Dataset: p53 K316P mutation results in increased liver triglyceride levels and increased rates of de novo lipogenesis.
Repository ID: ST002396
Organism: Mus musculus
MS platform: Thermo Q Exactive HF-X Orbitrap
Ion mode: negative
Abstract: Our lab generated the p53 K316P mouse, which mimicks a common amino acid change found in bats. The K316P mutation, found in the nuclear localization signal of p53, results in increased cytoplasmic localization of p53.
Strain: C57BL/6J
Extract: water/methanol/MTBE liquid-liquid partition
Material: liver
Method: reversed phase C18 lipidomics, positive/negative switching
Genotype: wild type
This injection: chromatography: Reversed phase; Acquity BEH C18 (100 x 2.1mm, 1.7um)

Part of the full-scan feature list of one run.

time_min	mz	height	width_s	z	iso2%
14.14	302.2023	1.5e5	14	-	-
14.14	463.0015	1.5e5	118	-	-
14.14	1405.9953	1.5e5	7	-	-
14.14	889.1008	1.4e5	16	-	-
14.14	495.0078	1.3e5	57	-	-
14.14	529.0108	1.2e5	22	-	-
14.14	255.2333	1.2e5	19	-	-
14.14	481.0108	1.1e5	27	-	-
14.14	545.0435	1.1e5	37	-	-
14.14	535.0015	1.1e5	24	-	-
14.14	660.9891	9.2e4	12	-	-
14.14	377.0230	7.5e4	18	-	-
14.17	1506.0432	3.3e5	12	1	-
14.17	851.5652	1.6e5	22	-	-
14.17	218.7144	1.5e5	15	-	-
14.17	852.5750	1.5e5	8	-	-
14.17	1265.9815	1.3e5	22	-	-
14.17	468.9922	1.2e5	36	-	-
14.17	471.0076	1.2e5	44	-	-
14.17	453.0172	1.1e5	20	-	-
14.17	497.0241	1.0e5	36	-	-
14.17	401.0221	9.9e4	26	-	-
14.17	367.9072	9.6e4	14	-	-
14.17	369.0361	9.6e4	27	-	-
14.17	539.0138	9.5e4	8	-	-
14.17	385.0298	8.8e4	10	-	-
14.17	297.0161	8.7e4	10	-	-
14.17	303.0066	8.6e4	10	-	-
14.19	1502.0080	4.1e5	10	-	-
14.19	415.0196	1.3e5	60	-	-
14.19	280.9847	1.1e5	33	-	-
14.19	591.6096	1.1e5	12	-	-
14.19	389.0048	1.1e5	35	-	-
14.19	572.9984	1.1e5	11	-	-
14.19	500.9984	1.0e5	28	-	-
14.19	421.0109	1.0e5	57	-	-
14.19	485.0240	9.4e4	23	-	-
14.19	448.9863	9.0e4	16	-	-
14.21	1517.9635	1.7e5	10	1	-
14.21	326.9886	1.6e5	51	-	-
